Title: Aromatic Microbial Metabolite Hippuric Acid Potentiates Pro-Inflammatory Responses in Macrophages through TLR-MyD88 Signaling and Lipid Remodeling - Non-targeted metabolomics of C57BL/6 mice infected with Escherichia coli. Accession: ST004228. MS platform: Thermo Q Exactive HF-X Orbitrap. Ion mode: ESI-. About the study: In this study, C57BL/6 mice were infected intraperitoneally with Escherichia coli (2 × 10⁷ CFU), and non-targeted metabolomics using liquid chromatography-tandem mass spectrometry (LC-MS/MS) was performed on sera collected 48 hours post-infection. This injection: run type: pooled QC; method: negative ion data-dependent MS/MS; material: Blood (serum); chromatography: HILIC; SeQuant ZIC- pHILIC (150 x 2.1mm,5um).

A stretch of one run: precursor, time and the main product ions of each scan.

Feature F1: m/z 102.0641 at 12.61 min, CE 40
M/Z,Height
102.0639,999
73.0291,625
71.0517,500
57.0351,401

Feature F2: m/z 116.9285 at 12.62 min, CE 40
M/Z,Height
100.9258,999
85.6559,62
98.9428,59
59.4676,55
71.4886,54

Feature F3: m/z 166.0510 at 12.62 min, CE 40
M/Z,Height
166.0538,999
79.9573,547
150.0093,51
136.0528,45
80.9650,30
68.9955,27

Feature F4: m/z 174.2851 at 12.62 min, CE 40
M/Z,Height
156.9460,999
78.9590,431

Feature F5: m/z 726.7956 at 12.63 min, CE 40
M/Z,Height
374.8669,999
356.8559,419
550.8336,256
278.8690,226
276.8890,112
156.9457,95
78.9593,61
338.8593,57

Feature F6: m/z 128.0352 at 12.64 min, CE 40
M/Z,Height
128.0352,999
69.2718,453
80.9236,420
124.8420,397

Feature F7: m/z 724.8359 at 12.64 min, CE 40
M/Z,Height
372.8913,999
174.9568,983
156.9460,718
336.8675,329
354.8797,236
350.9203,143
258.8819,128
276.8928,107
78.9592,90
358.7275,86
116.9445,85
323.8022,84
451.4862,82
66.0814,79

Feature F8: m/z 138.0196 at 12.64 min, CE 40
M/Z,Height
109.0251,999
75.8791,692
93.2968,595
132.4455,581
67.5938,530
51.8026,478

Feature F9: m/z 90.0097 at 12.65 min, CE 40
M/Z,Height
90.0098,999

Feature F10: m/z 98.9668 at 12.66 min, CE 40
M/Z,Height
83.2468,999
51.6305,906
92.5153,797
54.0221,796

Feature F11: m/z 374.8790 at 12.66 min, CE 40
M/Z,Height
356.8567,999
338.8590,818
278.8672,768
78.9590,428
276.8896,420
156.9462,313
246.8190,126
260.8810,57
216.9133,56
70.0793,38

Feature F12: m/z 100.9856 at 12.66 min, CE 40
M/Z,Height
90.0913,999
61.9528,954
61.9568,909

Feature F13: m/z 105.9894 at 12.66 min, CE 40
M/Z,Height
59.9963,999
78.9589,150
105.9895,91

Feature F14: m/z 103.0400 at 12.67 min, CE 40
M/Z,Height
52.8150,999
74.7457,958
71.9089,819
81.5478,789

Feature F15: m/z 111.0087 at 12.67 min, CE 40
M/Z,Height
77.7710,999

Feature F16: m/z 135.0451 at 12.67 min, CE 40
M/Z,Height
135.0450,999
93.0344,455

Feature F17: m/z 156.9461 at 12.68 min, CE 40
M/Z,Height
78.9590,999
156.9461,782

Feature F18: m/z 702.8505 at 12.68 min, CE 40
M/Z,Height
174.9567,999
156.9459,386
350.9210,368
304.2627,119
78.9590,104
689.3940,90
229.9675,89
463.0355,82
242.9318,74
51.9202,65

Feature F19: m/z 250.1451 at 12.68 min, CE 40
M/Z,Height
250.1451,999
78.9591,178
231.8746,174
178.0509,136
216.8509,75
232.8724,50
218.1189,47
244.8574,39
217.8480,35
179.0590,24
165.1182,23
234.1130,21
245.8520,21
136.0747,20
79.9463,20
103.0704,20

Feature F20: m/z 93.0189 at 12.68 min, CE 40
M/Z,Height
65.0396,999
74.9908,829
76.9877,546
73.0114,389

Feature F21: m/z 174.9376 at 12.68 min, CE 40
M/Z,Height
156.9462,999
78.9591,422

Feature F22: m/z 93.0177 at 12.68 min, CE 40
M/Z,Height
65.0396,999
74.9908,971
76.9876,639
73.0117,484

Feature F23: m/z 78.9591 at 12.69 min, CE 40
M/Z,Height
78.9591,999
78.9190,14

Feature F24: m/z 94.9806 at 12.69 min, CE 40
M/Z,Height
77.9696,999
78.7022,46
72.8515,44
78.9592,40
60.7393,38

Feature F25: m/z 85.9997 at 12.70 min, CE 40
M/Z,Height
85.9995,999
73.4030,100

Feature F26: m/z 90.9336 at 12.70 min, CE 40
M/Z,Height
74.9907,999
90.9334,68
59.9671,62

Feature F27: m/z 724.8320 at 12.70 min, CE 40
M/Z,Height
372.8922,999
174.9564,631
156.9460,476
336.8699,315
548.8619,145
258.8824,99
354.8784,97
78.9591,97
276.8920,74
55.0262,67
380.1196,64
355.1215,61
238.0590,60
87.8849,51

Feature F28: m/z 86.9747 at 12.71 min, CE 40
M/Z,Height
78.9590,999

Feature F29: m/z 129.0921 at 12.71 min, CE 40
M/Z,Height
129.0923,999
97.0319,110
54.5188,103
56.6818,99

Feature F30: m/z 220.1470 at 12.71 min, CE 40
M/Z,Height
220.1471,999
205.1235,285
148.0531,68
205.1456,11
55.0363,9
55.0388,9

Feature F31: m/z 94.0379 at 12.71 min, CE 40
M/Z,Height
94.0378,999
76.9699,113
66.0346,71
66.0428,27
75.9897,26

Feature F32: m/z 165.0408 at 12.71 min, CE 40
M/Z,Height
149.0094,999
165.0409,203
121.0294,167
74.9908,84
91.0220,45

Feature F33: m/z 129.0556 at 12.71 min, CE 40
M/Z,Height
83.9459,999
89.0547,874
64.0853,863
83.1074,843
104.0581,832
81.8945,798
63.0827,793
64.0409,788
104.0814,781
116.0376,761
102.9327,746
100.1361,743
74.0082,733
109.8676,716
75.9218,707
93.1046,687
100.9251,686
84.9316,674

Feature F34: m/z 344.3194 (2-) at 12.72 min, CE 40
M/Z,Height
335.3152,999
298.8401,471
344.3182,430
78.9594,300
304.2689,205
685.9125,194
384.3296,192
72.2284,187
70.6114,185
363.1152,184
126.8256,181
117.1788,172
60.4834,169

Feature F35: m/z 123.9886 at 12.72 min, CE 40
M/Z,Height
78.9590,999
94.0292,827
121.2189,655
105.7986,615

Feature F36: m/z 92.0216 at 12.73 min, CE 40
M/Z,Height
75.9902,999
74.9907,229
75.9944,168
92.0210,88
60.9666,86
59.9669,62

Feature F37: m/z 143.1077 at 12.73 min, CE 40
M/Z,Height
100.2132,999
92.7975,988
74.3204,920

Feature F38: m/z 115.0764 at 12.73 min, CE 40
M/Z,Height
99.9258,999
108.6926,131
83.1172,111

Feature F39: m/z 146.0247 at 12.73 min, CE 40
M/Z,Height
146.0245,999

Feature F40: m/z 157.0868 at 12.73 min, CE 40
M/Z,Height
78.9591,999
